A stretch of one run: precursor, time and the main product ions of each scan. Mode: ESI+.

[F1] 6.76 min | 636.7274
ions:
  - Mz: 180.1079
    i: 5
  - Mz: 270.1120
    i: 5
  - Mz: 287.1393
    i: 6
  - Mz: 299.1389
    i: 55
  - Mz: 300.1432
    i: 11
  - Mz: 301.1445
    i: 6
  - Mz: 301.1713
    i: 5
  - Mz: 321.0999
    i: 7
  - Mz: 336.1219
    i: 100
  - Mz: 337.1239
    i: 19
  - Mz: 475.1708
    i: 13

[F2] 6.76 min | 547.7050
ions:
  - Mz: 147.9985
    i: 6
  - Mz: 201.1584
    i: 5
  - Mz: 213.1662
    i: 5
  - Mz: 227.1159
    i: 8
  - Mz: 292.0933
    i: 8
  - Mz: 297.1217
    i: 38
  - Mz: 299.1336
    i: 5
  - Mz: 300.1412
    i: 5
  - Mz: 321.0992
    i: 13
  - Mz: 322.1108
    i: 8
  - Mz: 323.1101
    i: 5
  - Mz: 336.1220
    i: 100
  - Mz: 337.1217
    i: 25
  - Mz: 391.0497
    i: 5
  - Mz: 414.3101
    i: 7
  - Mz: 430.2915
    i: 5
  - Mz: 470.2783
    i: 5
  - Mz: 473.1500
    i: 5

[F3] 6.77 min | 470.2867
ions:
  - Mz: 145.0996
    i: 8
  - Mz: 166.0880
    i: 10
  - Mz: 180.1017
    i: 11
  - Mz: 182.1169
    i: 7
  - Mz: 213.1541
    i: 8
  - Mz: 227.1152
    i: 13
  - Mz: 241.1942
    i: 7
  - Mz: 273.8349
    i: 7
  - Mz: 293.1398
    i: 7
  - Mz: 299.1360
    i: 7
  - Mz: 336.1255
    i: 19
  - Mz: 371.2572
    i: 9
  - Mz: 372.2497
    i: 8
  - Mz: 390.1931
    i: 7
  - Mz: 395.2495
    i: 8
  - Mz: 452.2717
    i: 11
  - Mz: 467.2570
    i: 7
  - Mz: 470.2856
    i: 100

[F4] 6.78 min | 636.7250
ions:
  - Mz: 156.0811
    i: 10
  - Mz: 241.1355
    i: 8
  - Mz: 273.1553
    i: 9
  - Mz: 274.1969
    i: 7
  - Mz: 285.1160
    i: 7
  - Mz: 287.1365
    i: 12
  - Mz: 289.1409
    i: 9
  - Mz: 299.1387
    i: 46
  - Mz: 299.1911
    i: 7
  - Mz: 301.1493
    i: 8
  - Mz: 336.1217
    i: 100
  - Mz: 337.1262
    i: 12
  - Mz: 345.1349
    i: 8
  - Mz: 391.1966
    i: 7
  - Mz: 431.1774
    i: 8
  - Mz: 452.2505
    i: 11
  - Mz: 475.1748
    i: 12
  - Mz: 476.1801
    i: 9

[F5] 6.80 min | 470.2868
ions:
  - Mz: 95.0846
    i: 17
  - Mz: 109.1180
    i: 12
  - Mz: 133.1054
    i: 16
  - Mz: 157.0959
    i: 12
  - Mz: 169.0969
    i: 21
  - Mz: 173.0139
    i: 12
  - Mz: 173.1315
    i: 15
  - Mz: 187.1444
    i: 17
  - Mz: 223.9962
    i: 13
  - Mz: 293.1397
    i: 12
  - Mz: 299.1354
    i: 33
  - Mz: 300.1455
    i: 13
  - Mz: 320.1370
    i: 13
  - Mz: 345.1106
    i: 14
  - Mz: 357.2507
    i: 12
  - Mz: 360.0733
    i: 12
  - Mz: 368.6902
    i: 12
  - Mz: 470.2857
    i: 100

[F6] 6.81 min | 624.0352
ions:
  - Mz: 477.9893
    i: 8
  - Mz: 540.0051
    i: 17
  - Mz: 622.0286
    i: 100

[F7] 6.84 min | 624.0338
ions:
  - Mz: 477.9892
    i: 6
  - Mz: 540.0038
    i: 13
  - Mz: 622.0286
    i: 100

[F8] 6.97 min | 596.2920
ions:
  - Mz: 85.0708
    i: 8
  - Mz: 125.0554
    i: 7
  - Mz: 145.0534
    i: 6
  - Mz: 183.0972
    i: 7
  - Mz: 209.1871
    i: 6
  - Mz: 225.1579
    i: 6
  - Mz: 230.1424
    i: 7
  - Mz: 234.0428
    i: 6
  - Mz: 266.1628
    i: 6
  - Mz: 285.1227
    i: 6
  - Mz: 287.1344
    i: 6
  - Mz: 289.1444
    i: 6
  - Mz: 299.1422
    i: 9
  - Mz: 332.0971
    i: 6
  - Mz: 336.1179
    i: 6
  - Mz: 409.2556
    i: 6
  - Mz: 578.2811
    i: 9
  - Mz: 596.2895
    i: 100

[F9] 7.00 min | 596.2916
ions:
  - Mz: 138.0537
    i: 24
  - Mz: 164.9372
    i: 18
  - Mz: 191.2443
    i: 17
  - Mz: 212.0286
    i: 18
  - Mz: 252.1515
    i: 17
  - Mz: 255.1177
    i: 19
  - Mz: 286.0465
    i: 18
  - Mz: 289.1536
    i: 22
  - Mz: 326.1830
    i: 19
  - Mz: 343.1616
    i: 18
  - Mz: 355.2037
    i: 24
  - Mz: 435.1806
    i: 17
  - Mz: 436.2926
    i: 29
  - Mz: 445.1391
    i: 20
  - Mz: 560.2518
    i: 18
  - Mz: 578.2962
    i: 23
  - Mz: 582.2558
    i: 27
  - Mz: 596.2891
    i: 100

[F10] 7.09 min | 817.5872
ions:
  - Mz: 245.1528
    i: 6
  - Mz: 337.2521
    i: 8
  - Mz: 355.2658
    i: 100
  - Mz: 356.2671
    i: 52
  - Mz: 357.2693
    i: 6
  - Mz: 373.2755
    i: 85
  - Mz: 374.2773
    i: 30

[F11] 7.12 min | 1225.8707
ions:
  - Mz: 355.2629
    i: 60
  - Mz: 356.2661
    i: 15
  - Mz: 373.2735
    i: 100
  - Mz: 374.2761
    i: 26
  - Mz: 391.2825
    i: 8
  - Mz: 799.5699
    i: 5
  - Mz: 817.5816
    i: 18
  - Mz: 818.5842
    i: 9

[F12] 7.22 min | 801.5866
ions:
  - Mz: 337.2510
    i: 8
  - Mz: 355.2625
    i: 100
  - Mz: 356.2662
    i: 26
  - Mz: 357.2678
    i: 7
  - Mz: 373.2731
    i: 38
  - Mz: 374.2763
    i: 12

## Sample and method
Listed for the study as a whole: Homo sapiens, Rattus norvegicus
Acquired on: maXis
Preparation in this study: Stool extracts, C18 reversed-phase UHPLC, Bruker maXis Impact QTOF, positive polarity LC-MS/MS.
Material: stool
Method: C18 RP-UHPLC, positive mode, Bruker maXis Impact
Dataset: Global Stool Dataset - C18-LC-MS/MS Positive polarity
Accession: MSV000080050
